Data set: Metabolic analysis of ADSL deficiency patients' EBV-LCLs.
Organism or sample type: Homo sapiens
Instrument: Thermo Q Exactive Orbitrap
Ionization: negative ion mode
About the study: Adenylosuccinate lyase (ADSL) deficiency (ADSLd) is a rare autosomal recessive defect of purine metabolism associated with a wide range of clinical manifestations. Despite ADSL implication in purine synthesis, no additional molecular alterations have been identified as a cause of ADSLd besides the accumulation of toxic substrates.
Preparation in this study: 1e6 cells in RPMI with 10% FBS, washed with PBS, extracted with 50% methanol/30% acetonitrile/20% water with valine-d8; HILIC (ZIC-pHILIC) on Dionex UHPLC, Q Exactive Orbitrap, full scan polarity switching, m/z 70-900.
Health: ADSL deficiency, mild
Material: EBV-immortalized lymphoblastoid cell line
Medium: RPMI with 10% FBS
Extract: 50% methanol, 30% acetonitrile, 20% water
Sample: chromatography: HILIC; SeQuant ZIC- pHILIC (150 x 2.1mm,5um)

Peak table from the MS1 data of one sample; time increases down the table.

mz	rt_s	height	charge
168.024	458	8.8e4	-
165.005	458	7.0e4	-
246.981	458	7.0e4	-
144.030	458	5.4e4	-
167.035	458	5.0e4	-
115.040	459	5.2e5	1
80.917	459	3.0e5	-
131.035	459	1.8e5	-
277.087	459	6.9e4	-
203.093	459	6.3e4	-
149.046	460	1.1e5	-
94.993	460	5.4e4	-
114.936	462	1.1e5	-
94.971	462	5.2e4	-
129.092	464	6.7e5	-
102.056	466	7.2e5	-
116.929	466	4.9e5	-
219.167	467	1.1e5	-
204.913	467	5.8e4	-
125.900	469	3.0e5	-
85.030	471	4.2e5	-
139.077	471	5.4e4	-
129.092	473	6.4e5	-
76.970	474	3.5e5	-
253.093	474	8.4e4	-
193.087	474	5.6e4	-
210.081	474	4.8e4	-
115.040	476	4.6e5	-
114.936	476	1.2e5	-
139.040	476	6.1e4	-
94.977	477	6.4e4	-
94.993	477	5.0e4	-
166.034	478	7.4e4	-
219.209	478	6.0e4	-
309.996	478	5.0e4	-
95.976	480	1.0e5	-
338.005	480	6.9e4	-
270.003	480	5.1e4	-
78.919	481	2.5e5	-
117.929	481	7.0e4	-
248.021	481	6.8e4	-
76.970	482	3.5e5	-
346.118	483	1.5e5	-
204.031	483	8.4e4	-
132.929	483	6.1e4	-
219.161	483	5.8e4	-
375.968	483	4.8e4	-
243.046	483	4.7e4	-
130.095	485	7.1e4	-
219.087	485	5.1e4	-
183.077	486	9.9e4	-
337.907	486	5.6e4	-
108.046	486	5.1e4	-
116.929	487	4.8e5	-
260.998	487	4.1e5	1
125.900	487	2.9e5	-
142.051	487	1.6e5	-
219.046	487	1.6e5	-
172.062	487	5.1e4	-
203.053	488	1.0e5	-
217.049	491	4.0e5	-
142.051	491	2.2e5	-
246.047	491	1.6e5	-
123.057	491	1.2e5	-
140.986	491	6.1e4	-
140.035	491	5.7e4	-
96.978	492	3.4e5	-
245.114	492	7.4e4	-
95.980	493	5.2e5	-
125.900	493	2.8e5	-
244.068	495	4.5e5	-
76.970	495	3.5e5	-
94.990	495	5.0e4	-
85.030	496	3.9e5	-
179.056	496	3.4e5	-
419.204	496	9.5e4	-
163.077	496	5.3e4	-
351.178	497	1.3e5	-
247.048	497	7.1e4	-
173.093	498	5.2e5	-
73.030	498	4.6e5	-
115.040	498	4.4e5	1
114.936	498	1.1e5	-
267.025	498	9.4e4	-
784.151	498	8.7e4	-
219.140	498	6.0e4	-
94.993	498	5.5e4	-
209.082	500	5.4e4	-
129.092	501	7.0e5	-
162.960	501	5.5e5	-
184.968	501	2.8e5	-
122.968	502	1.7e5	-
173.082	504	1.5e5	-
310.878	504	5.5e4	-
272.019	504	5.0e4	-
116.929	505	4.7e5	-
94.977	505	7.1e4	-
219.144	505	5.0e4	-
125.900	506	2.8e5	-
313.931	506	1.4e5	-
76.970	507	3.2e5	-
94.993	507	6.6e4	-
268.740	509	6.3e4	-
85.030	510	3.8e5	-
272.884	510	1.2e5	-
114.936	510	9.3e4	-
178.815	511	3.7e5	-
76.970	512	3.6e5	-
219.190	512	5.7e4	-
129.092	514	6.9e5	-
228.932	514	6.0e5	-
290.030	514	8.3e4	-
134.973	514	8.0e4	-
155.947	514	5.7e4	-
417.976	514	5.6e4	-
182.811	514	4.9e4	-
197.093	514	4.8e4	-
312.012	515	1.2e5	-
178.072	515	8.9e4	-
220.767	515	7.8e4	-
234.922	515	6.3e4	-
262.908	515	5.8e4	-
73.030	516	4.8e5	-
176.817	516	2.4e5	-
206.950	516	1.4e5	-
268.925	516	1.2e5	-
377.983	516	1.0e5	-
204.099	516	6.6e4	-
269.140	516	5.0e4	-
78.919	517	2.8e5	-
334.897	517	2.1e5	-
180.813	517	1.6e5	-
400.868	517	1.4e5	-
144.975	519	4.8e5	-
80.917	519	3.0e5	-
174.955	519	2.7e5	-
188.939	519	2.3e5	-
131.046	519	9.7e4	-
174.962	519	7.7e4	-
277.145	519	6.1e4	-
191.020	519	5.0e4	-
233.924	520	9.7e4	-
154.051	520	5.6e4	-
294.904	521	2.3e5	-
312.915	521	1.1e5	-
101.024	523	3.0e5	-
222.765	523	1.8e5	-
224.763	523	1.3e5	-
250.037	523	1.2e5	-
280.029	523	5.3e4	-
166.957	524	1.8e5	-
310.902	524	9.1e4	-
94.993	524	6.4e4	-
319.004	524	6.1e4	-
95.980	525	5.5e5	-
115.040	525	4.8e5	-
140.919	525	1.5e5	-
252.884	525	1.5e5	-
254.882	525	1.4e5	-
140.978	525	1.2e5	-
156.943	525	1.1e5	-
222.915	525	7.1e4	-
244.906	525	6.5e4	-
321.002	525	6.3e4	-
283.155	525	5.0e4	-
156.955	525	4.9e4	-
232.925	526	5.5e5	-
154.947	526	5.4e5	-
80.012	526	4.4e5	-
85.030	526	4.1e5	-
173.957	526	4.0e5	-
76.970	526	3.4e5	-
168.050	526	2.0e5	-
195.906	526	1.2e5	-
114.902	526	9.5e4	-
166.023	526	8.0e4	-
149.046	526	7.6e4	-
207.830	526	6.1e4	-
221.067	526	5.6e4	-
129.092	528	7.0e5	-
167.058	528	2.8e5	-
235.954	528	2.7e5	-
96.985	528	1.0e5	-
267.160	528	4.8e4	-
116.929	529	4.7e5	-
302.073	529	1.6e5	-
272.922	529	6.2e4	-
239.077	530	7.7e4	-
266.741	530	6.7e4	-
297.135	530	5.0e4	-
94.971	531	5.5e4	-
146.966	533	5.3e5	-
135.030	533	4.0e5	-
76.970	533	3.6e5	-
125.900	533	3.3e5	-
242.052	533	1.9e5	-
206.047	533	1.9e5	-
211.001	533	1.8e5	-
215.033	533	1.6e5	-
139.976	533	7.0e4	-
275.054	533	6.7e4	-
210.932	533	5.7e4	-
101.981	533	5.0e4	-
283.079	534	6.0e4	-
109.041	535	5.2e4	-
142.917	536	1.5e5	-
245.997	536	7.8e4	-
260.980	538	1.1e5	-
258.982	538	1.0e5	-
358.136	538	7.8e4	-
285.990	538	7.2e4	-
255.088	538	6.1e4	-
351.962	538	5.3e4	-
259.091	539	1.6e5	-
158.043	539	1.5e5	-
203.029	539	1.2e5	-
219.164	539	1.2e5	-
202.033	539	8.6e4	-
371.066	539	5.0e4	-
298.115	540	4.9e5	1
290.088	540	1.8e5	-
74.025	540	1.3e5	-
375.929	540	7.3e4	-
265.048	542	2.5e5	-
369.994	542	8.6e4	-
83.036	542	7.3e4	-
364.093	543	2.0e5	-
114.936	543	1.0e5	-
383.115	543	7.2e4	-
84.991	543	7.1e4	-
293.016	543	7.0e4	-
294.013	543	6.2e4	-
411.090	543	5.5e4	-
245.067	543	5.3e4	-
247.982	544	1.5e5	-
335.937	544	1.3e5	-
72.009	544	1.3e5	-
378.098	545	2.3e5	-
376.969	545	1.7e5	-
229.972	545	1.3e5	-
219.185	545	1.0e5	-
416.962	545	9.2e4	-
523.965	545	7.0e4	-
127.015	545	6.8e4	-
188.545	545	6.8e4	-
118.055	545	6.0e4	-
299.977	545	5.6e4	-
105.936	547	5.0e5	-
76.970	547	3.5e5	-
308.099	547	2.8e5	-
205.832	548	1.8e5	-
241.108	548	5.6e4	-
329.103	548	5.2e4	-
272.008	549	1.3e5	-
123.999	549	1.0e5	-
219.164	549	9.9e4	-
103.060	549	7.9e4	-
690.013	549	7.6e4	-
815.028	549	7.2e4	-
330.172	549	5.1e4	-
124.003	550	6.6e5	-
124.003	550	3.9e5	-
124.020	550	2.7e5	-
240.144	550	1.2e5	-
305.045	550	9.8e4	-
123.968	550	9.1e4	-
197.975	550	9.0e4	-
711.995	550	5.0e4	-
273.008	550	4.8e4	-
124.011	552	6.1e5	-
123.993	552	4.7e5	-
124.015	552	3.0e5	-
124.001	552	2.8e5	-
310.997	552	2.7e5	-
543.016	552	1.9e5	-
123.998	552	1.6e5	-
646.048	552	1.3e5	-
396.019	552	9.6e4	-
106.981	552	8.7e4	-
149.024	552	7.0e4	-
545.011	552	6.3e4	-
335.096	553	3.3e5	-
79.957	553	1.8e5	-
357.940	553	8.1e4	-
306.087	553	6.2e4	-
501.047	553	5.8e4	-
207.990	554	3.6e5	-
334.082	554	2.6e5	-
521.034	554	2.5e5	-
499.052	554	2.4e5	-
170.082	554	1.2e5	-
668.031	554	1.1e5	-
793.045	554	1.1e5	-
624.068	554	1.1e5	-
771.063	554	6.8e4	-
190.016	554	6.7e4	-
123.045	554	6.6e4	-
749.082	554	6.3e4	-
286.978	554	5.7e4	-
523.030	554	5.3e4	-
607.107	554	5.0e4	-
418.001	555	3.0e5	-
79.958	555	3.0e5	-
273.000	555	2.3e5	-
299.969	555	2.1e5	-
145.062	555	1.2e5	-
146.046	555	1.1e5	-
165.996	555	7.8e4	-
125.004	557	3.6e5	-
124.018	557	1.3e5	-
124.025	557	1.1e5	-
137.001	557	6.6e4	-
121.992	557	5.9e4	-
506.218	557	5.5e4	-
124.003	558	6.6e5	-
85.030	558	4.2e5	-
124.013	558	2.8e5	-
194.049	558	1.0e5	-
123.989	558	8.4e4	-
370.129	558	5.9e4	-
129.092	559	6.7e5	-
564.998	559	1.7e5	-
124.004	560	3.9e5	-
457.994	560	1.4e5	-
345.098	560	1.3e5	-
219.207	560	5.8e4	-
139.040	560	5.3e4	-
336.098	560	4.8e4	-
304.071	562	5.2e5	-
375.950	562	3.5e5	1
298.972	562	2.4e5	-
242.104	562	1.3e5	-
139.023	562	9.9e4	-
137.024	562	8.0e4	-
173.118	562	5.2e4	-
123.009	562	5.1e4	-
271.082	562	4.9e4	-
219.164	563	1.2e5	-
140.035	563	7.4e4	-
416.962	563	6.8e4	-
208.985	564	3.5e5	-
436.114	564	9.6e4	-
94.992	564	9.0e4	-
208.098	564	7.0e4	-
269.965	565	2.4e5	-
335.936	565	9.7e4	-
202.072	565	4.9e4	-
114.936	567	8.3e4	-
383.012	567	7.6e4	-
313.051	567	7.3e4	-
181.062	567	4.8e4	-
277.048	568	4.3e5	-
321.050	568	7.6e4	-
330.172	568	5.0e4	-
76.970	569	3.2e5	-
158.082	569	9.5e4	-
317.040	569	9.4e4	-
99.020	569	6.3e4	-
190.010	569	5.5e4	-
190.072	569	5.5e4	-
189.088	569	5.3e4	-
130.035	569	5.2e4	-
87.009	570	3.2e5	-
261.109	570	2.0e5	-
131.048	570	9.7e4	-
192.026	570	7.4e4	-
389.056	570	6.5e4	-
417.189	570	5.6e4	-
386.183	570	4.8e4	-
170.043	572	6.8e5	-
283.091	572	5.9e5	1
85.030	572	3.8e5	-
101.024	572	3.5e5	-
214.033	572	2.2e5	-
254.026	572	1.4e5	-
226.039	572	1.3e5	-
242.052	572	1.2e5	-
176.056	572	9.0e4	-
306.013	572	8.0e4	-
94.977	572	7.6e4	-
260.980	572	7.1e4	-
103.015	572	7.0e4	-
209.067	572	5.0e4	-
225.077	572	4.9e4	-
204.019	572	4.8e4	-
215.029	573	1.5e5	-
170.102	573	1.3e5	-
227.093	573	1.1e5	-
239.130	573	1.1e5	-
341.980	573	1.0e5	-
250.037	573	9.2e4	-
258.982	573	8.7e4	-
244.119	573	8.3e4	-
343.064	573	7.9e4	-
114.936	573	7.3e4	-
370.136	573	7.3e4	-
215.033	573	7.1e4	-
172.993	573	6.1e4	-
381.994	573	6.1e4	-
139.007	573	5.8e4	-
